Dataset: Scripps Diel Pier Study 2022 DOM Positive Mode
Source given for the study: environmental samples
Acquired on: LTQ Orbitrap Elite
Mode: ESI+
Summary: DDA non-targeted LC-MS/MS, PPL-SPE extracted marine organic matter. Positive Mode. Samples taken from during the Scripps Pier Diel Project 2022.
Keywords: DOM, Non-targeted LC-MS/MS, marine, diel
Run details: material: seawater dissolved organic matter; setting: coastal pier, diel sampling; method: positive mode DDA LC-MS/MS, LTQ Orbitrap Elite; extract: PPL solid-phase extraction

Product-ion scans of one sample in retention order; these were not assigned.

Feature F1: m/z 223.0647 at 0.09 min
59.085 3
127.129 4
131.002 3
135.079 4
136.915 3
145.930 4
149.060 4
163.039 7
163.075 11
166.212 3
177.054 6
177.090 8
177.126 4
181.121 4
195.115 5
205.049 7
205.086 8
205.122 5
207.032 8
215.820 4
220.951 4
223.062 100

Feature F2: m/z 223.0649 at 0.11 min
62.995 4
76.885 4
104.013 4
132.079 4
139.113 4
139.920 4
149.060 8
152.968 4
152.981 4
163.038 4
163.076 13
165.090 4
165.900 4
177.055 9
177.091 8
200.257 4
205.050 8
205.086 8
205.123 7
207.033 6
223.061 100

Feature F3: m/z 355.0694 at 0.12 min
53.980 4
73.046 7
91.057 100
109.067 5
114.073 13
130.071 4
186.152 5
186.929 5
206.094 5
219.775 4
268.978 24
285.009 55
286.987 35
303.018 42
304.999 8
355.068 78

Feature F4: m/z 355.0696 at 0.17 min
66.960 4
73.047 4
91.057 100
114.073 11
125.962 4
149.017 4
152.136 5
161.000 4
169.791 4
189.854 4
244.888 4
268.978 24
282.001 4
285.009 59
286.987 42
303.020 48
355.069 83

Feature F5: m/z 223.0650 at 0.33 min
57.927 3
57.954 3
67.929 5
82.990 4
111.864 4
135.081 6
147.881 4
149.060 7
163.075 4
163.112 6
169.131 4
177.055 10
177.091 11
181.050 8
181.085 4
184.962 4
195.066 6
205.050 7
205.086 7
205.124 8
207.033 9
223.062 100

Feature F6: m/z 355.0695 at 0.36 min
71.078 3
73.046 7
75.875 5
90.017 3
91.057 100
114.073 4
131.099 3
137.891 3
268.977 26
270.233 4
285.009 51
286.987 42
288.159 4
303.019 44
305.000 10
347.053 4
355.069 71

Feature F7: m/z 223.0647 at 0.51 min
52.010 4
60.898 4
69.879 4
78.918 4
121.101 4
139.039 4
149.060 6
149.096 4
150.811 4
163.110 4
177.053 9
177.091 8
181.086 6
184.060 4
192.205 4
195.065 8
205.049 7
205.122 8
207.032 10
217.929 4
218.961 4
223.062 100

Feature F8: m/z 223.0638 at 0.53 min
88.898 3
95.084 3
121.100 5
141.004 3
141.118 3
145.099 4
149.095 4
150.975 3
153.089 4
163.038 4
163.074 7
163.109 4
177.053 5
177.090 5
181.084 4
182.853 3
195.099 5
199.101 3
205.048 5
205.085 7
207.031 5
223.061 100

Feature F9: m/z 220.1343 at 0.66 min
219.092 1
219.113 2
219.148 7
220.030 28
220.073 7
220.100 7
220.132 100
220.168 21

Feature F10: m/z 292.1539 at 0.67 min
274.108 1
274.146 1
292.156 100

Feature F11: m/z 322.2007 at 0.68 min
321.145 5
321.184 10
321.222 3
322.072 2
322.128 5
322.165 31
322.200 100
322.236 11

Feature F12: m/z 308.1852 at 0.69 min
291.133 1
308.184 100

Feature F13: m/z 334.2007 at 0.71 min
180.065 1
213.123 1
221.091 1
257.113 1
275.121 1
276.108 1
299.123 1
316.122 1
316.153 2
317.134 3
334.202 100

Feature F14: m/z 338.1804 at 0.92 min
74.060 3
85.028 3
88.075 7
98.060 3
112.075 2
118.086 17
132.101 5
142.086 6
144.102 2
160.096 100
174.112 17
192.123 2
306.152 2
320.077 2
320.118 4
320.170 16
338.184 50

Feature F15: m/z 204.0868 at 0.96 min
84.044 19
126.055 100
128.070 3
130.086 2
138.055 9
144.065 5
158.117 3
162.076 3
168.065 4
176.070 3
176.105 3
186.077 4
187.086 5

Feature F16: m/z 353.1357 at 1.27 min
175.116 3
263.103 2
265.122 2
289.083 3
289.119 4
290.104 3
291.099 3
291.135 4
293.111 4
307.095 8
307.124 8
308.115 3
309.110 3
309.147 3
317.078 4
317.115 6
318.099 2
335.089 13
335.126 26
335.162 4
336.111 3
353.137 100

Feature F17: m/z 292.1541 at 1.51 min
218.082 1
232.064 1
232.097 1
246.073 1
246.114 1
247.108 1
264.087 1
264.124 1
274.074 2
274.108 3
274.143 1
275.104 1
292.156 100

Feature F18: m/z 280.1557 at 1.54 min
70.037 1
190.085 1
216.103 1
218.081 1
218.117 1
220.061 1
220.097 1
234.076 1
234.110 1
234.150 1
244.060 1
248.090 1
252.086 1
252.125 1
262.069 2
262.105 4
262.143 2
263.102 1
280.155 100

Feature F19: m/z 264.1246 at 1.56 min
176.069 1
190.086 1
218.044 1
218.080 2
218.116 2
220.094 1
220.133 1
222.074 1
232.097 1
236.088 1
236.128 1
246.039 1
246.073 2
246.111 6
247.109 1
264.122 100

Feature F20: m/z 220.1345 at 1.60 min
55.032 1
174.091 1
178.085 1
192.063 1
192.100 1
202.084 1
202.121 1
220.132 100

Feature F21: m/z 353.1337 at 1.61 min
246.077 2
254.112 2
263.141 2
289.084 3
289.119 4
290.103 3
291.099 2
291.135 5
292.118 2
293.078 2
293.114 3
307.095 6
307.130 9
308.116 2
309.148 3
317.112 8
318.099 3
335.088 11
335.125 32
335.163 4
336.105 4
353.137 100

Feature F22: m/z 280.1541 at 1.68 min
70.037 1
206.082 1
216.103 1
218.081 1
220.061 1
220.134 1
234.074 1
234.110 1
236.091 1
244.097 1
244.135 1
248.090 1
252.086 1
262.068 2
262.105 4
262.141 1
263.103 1
263.140 1
280.156 100

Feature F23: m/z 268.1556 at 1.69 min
67.037 1
194.117 1
206.081 1
208.097 1
208.133 1
222.075 2
222.111 1
232.097 1
240.106 1
250.069 2
250.106 5
250.142 1
268.153 100

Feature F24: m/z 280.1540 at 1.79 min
206.082 1
216.102 1
234.074 1
234.110 1
244.096 1
248.091 1
252.085 1
252.125 1
262.068 3
262.105 4
262.141 1
263.097 1
280.156 100

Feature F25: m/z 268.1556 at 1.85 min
204.065 1
208.060 1
222.073 1
222.110 1
224.117 1
232.095 1
240.085 1
250.070 3
250.106 12
250.140 1
268.153 100

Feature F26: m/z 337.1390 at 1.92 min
162.112 2
273.123 2
274.109 1
275.104 1
275.139 1
277.118 2
291.098 7
291.135 4
292.114 1
293.109 1
293.150 1
301.082 1
301.119 2
302.098 1
305.114 1
305.177 2
309.110 1
319.093 7
319.130 23
319.164 1
320.114 3
337.141 100

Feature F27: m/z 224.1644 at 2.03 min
56.040 1
121.083 1
164.069 1
178.050 1
178.085 3
178.121 1
196.061 1
196.096 1
206.044 1
206.080 6
206.116 2
206.154 1
224.163 100

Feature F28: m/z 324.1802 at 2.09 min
218.119 1
234.113 1
251.141 1
261.123 1
262.106 2
263.103 2
263.141 1
265.119 2
279.099 2
279.136 4
280.117 1
281.153 1
289.084 2
289.119 3
290.099 2
293.114 1
307.094 6
307.131 15
307.170 1
308.111 3
310.151 2
324.182 100

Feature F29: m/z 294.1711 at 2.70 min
248.092 1
248.128 1
276.084 1
276.118 1
276.164 2
277.118 1
294.171 100

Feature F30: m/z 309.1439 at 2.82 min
79.077 1
122.904 1
124.842 1
137.169 1
158.200 1
164.822 1
206.250 1
265.152 1
277.116 2
291.099 5
291.135 10
291.171 1
309.148 100

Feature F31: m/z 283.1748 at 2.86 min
63.920 35
66.893 38
67.073 43
86.981 36
87.007 40
121.895 39
197.850 42
200.145 37
222.026 42
240.749 39
260.836 44
265.124 100
265.152 36

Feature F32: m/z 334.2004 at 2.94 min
288.119 1
316.122 1
316.158 1
334.203 100

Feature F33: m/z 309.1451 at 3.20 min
60.041 3
61.051 3
177.869 3
181.782 4
277.073 3
291.099 12
291.135 19
291.811 3
309.148 100

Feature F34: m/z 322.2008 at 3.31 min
258.116 1
260.129 1
262.106 2
276.121 2
286.109 1
304.085 1
304.120 4
304.163 1
304.191 1
322.203 100

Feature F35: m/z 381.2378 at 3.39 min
57.942 4
61.958 4
83.016 5
88.030 4
123.854 5
127.979 4
165.963 4
213.920 4
282.860 5
346.976 5
354.173 4
375.131 5
381.238 100

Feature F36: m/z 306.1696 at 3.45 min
112.016 2
174.021 2
176.064 2
198.804 2
244.164 3
260.164 2
274.144 3
288.160 6
306.171 100

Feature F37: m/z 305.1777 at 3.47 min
101.059 12
117.916 13
161.107 13
245.091 13
245.128 14
259.108 21
273.123 38
277.118 11
287.104 32
287.140 100

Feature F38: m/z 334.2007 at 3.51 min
316.191 1
334.201 100

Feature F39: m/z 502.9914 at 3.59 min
55.911 37
55.915 29
68.997 30
70.016 34
127.038 37
155.837 33
165.065 44
180.065 34
193.097 35
206.173 39
217.053 51
241.917 32
285.143 58
338.815 32
485.196 100
488.976 36

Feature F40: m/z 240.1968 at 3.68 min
84.082 1
124.075 1
138.054 1
166.086 1
176.107 1
180.066 1
180.101 2
182.081 1
194.080 2
194.117 3
198.112 1
204.102 2
204.138 1
208.060 1
208.096 1
212.104 1
222.076 2
222.112 26
222.149 1
222.185 1
223.097 1
240.195 100

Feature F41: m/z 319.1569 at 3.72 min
101.059 17
139.075 8
142.169 8
157.086 31
164.070 13
239.164 13
257.090 11
257.139 44
259.110 42
260.089 12
273.086 9
273.127 33
274.069 10
275.139 15
277.117 24
287.100 14
287.138 21
291.137 13
301.081 15
301.117 100
301.154 48
302.141 11

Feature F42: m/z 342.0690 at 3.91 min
75.887 25
104.056 29
150.808 28
158.072 26
164.830 30
197.245 30
204.078 53
282.997 40
312.055 27
324.129 29
324.163 100

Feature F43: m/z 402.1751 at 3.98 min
115.047 15
119.894 16
146.066 13
202.040 15
220.774 17
236.148 100
244.159 14
251.894 15
261.765 14
265.950 15
348.957 14
370.171 17
384.150 43
384.185 34

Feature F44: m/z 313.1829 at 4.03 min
95.085 7
109.101 8
113.042 9
120.081 20
123.116 13
141.036 26
157.031 31
159.047 23
171.047 8
185.063 8
191.106 8
201.164 11
209.099 10
215.179 7
225.093 10
227.109 26
235.151 12
249.167 16
251.182 8
277.161 18
295.172 67
313.184 100

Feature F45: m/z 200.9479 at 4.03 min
172.953 4
176.062 1
177.070 8
195.081 2
200.948 100

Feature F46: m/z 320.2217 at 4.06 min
110.097 1
152.107 1
242.191 1
260.200 3
278.211 4
302.212 2
320.223 100

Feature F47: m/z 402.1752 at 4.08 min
54.025 17
75.936 20
117.101 18
228.197 22
236.148 100
299.748 21
347.902 19
379.980 22
384.148 63
384.217 36

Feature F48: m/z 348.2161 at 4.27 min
316.189 6
348.215 100

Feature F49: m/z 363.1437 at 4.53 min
257.115 4
317.142 5
319.202 4
345.144 5
345.183 11
345.221 8
363.147 100

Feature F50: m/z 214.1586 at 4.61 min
194.060 1
214.158 100

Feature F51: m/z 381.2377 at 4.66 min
59.921 11
85.015 12
161.018 12
219.079 11
230.263 12
246.187 32
247.087 13
313.392 14
381.240 100

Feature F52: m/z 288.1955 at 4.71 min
279.021 1
288.195 100

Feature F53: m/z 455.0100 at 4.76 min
87.090 38
128.070 42
129.989 38
143.926 40
144.154 39
164.105 37
203.083 44
220.954 42
229.133 49
247.144 100
317.146 39
361.094 39
366.238 45
418.221 59
436.144 64
436.188 71

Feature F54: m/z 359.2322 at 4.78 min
85.040 2
107.085 6
122.096 5
133.101 5
135.080 13
136.112 3
149.096 8
160.111 4
161.095 10
164.106 9
176.107 5
178.122 4
188.106 3
196.133 7
205.133 48
223.144 2
233.128 3
251.138 4
312.194 5
341.221 6
342.205 6
359.235 100

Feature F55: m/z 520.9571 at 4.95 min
78.941 9
93.050 9
103.956 9
168.138 100
200.186 10
244.070 10
244.230 10
245.117 9
250.103 10
299.165 9
351.853 10
380.752 9
399.206 8
502.330 23
503.327 9

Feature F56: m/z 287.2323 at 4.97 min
156.011 42
184.170 79
213.091 53
213.128 56
227.107 72
227.144 83
231.102 55
241.085 41
241.123 84
241.159 45
245.129 75
256.229 59
259.110 87
259.147 61
264.001 51
269.091 64
269.125 100
269.156 93

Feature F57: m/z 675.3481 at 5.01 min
75.037 4
102.006 1
151.845 1
168.153 1
176.106 24
177.110 4
186.134 1
206.117 4
234.111 3
378.009 1
381.143 1
467.439 1
485.515 1
493.659 1
556.157 1
569.105 1
601.346 22
602.349 24
616.662 1
635.221 1
675.346 100

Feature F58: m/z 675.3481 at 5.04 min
68.997 1
70.065 1
74.059 1
75.038 4
86.096 1
89.071 1
93.046 1
133.101 1
151.075 1
176.106 14
177.113 1
206.117 2
234.112 2
275.307 1
311.961 1
325.910 1
369.303 1
464.312 1
503.465 1
601.346 23
602.350 5
675.346 100

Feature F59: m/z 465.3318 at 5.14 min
68.031 2
146.829 2
149.113 2
156.101 5
159.148 2
170.117 25
190.069 2
194.117 4
203.143 2
212.127 2
228.045 2
240.304 2
248.169 2
250.780 2
256.149 3
333.125 2
350.328 2
411.154 2
415.294 42
433.305 100
447.322 4
465.334 95

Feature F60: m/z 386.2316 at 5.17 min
53.058 1
55.955 1
106.914 1
175.848 1
185.040 1
190.158 10
205.019 1
212.143 1
217.162 1
232.896 1
305.137 1
323.148 1
324.029 1
326.145 1
332.200 1
348.831 1
358.167 1
368.187 1
368.223 2
384.002 1
386.234 100

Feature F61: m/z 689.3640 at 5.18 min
93.868 1
178.054 1
190.122 13
191.129 1
220.132 6
230.116 1
248.127 11
271.312 1
307.164 1
615.361 18
616.373 1
689.362 100

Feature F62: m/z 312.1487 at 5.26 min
164.046 4
197.070 10
208.110 3
220.109 31
240.195 5
266.124 2
276.171 96
294.118 2
312.147 100

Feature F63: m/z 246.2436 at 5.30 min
58.065 1
222.045 1
228.231 6
246.242 100
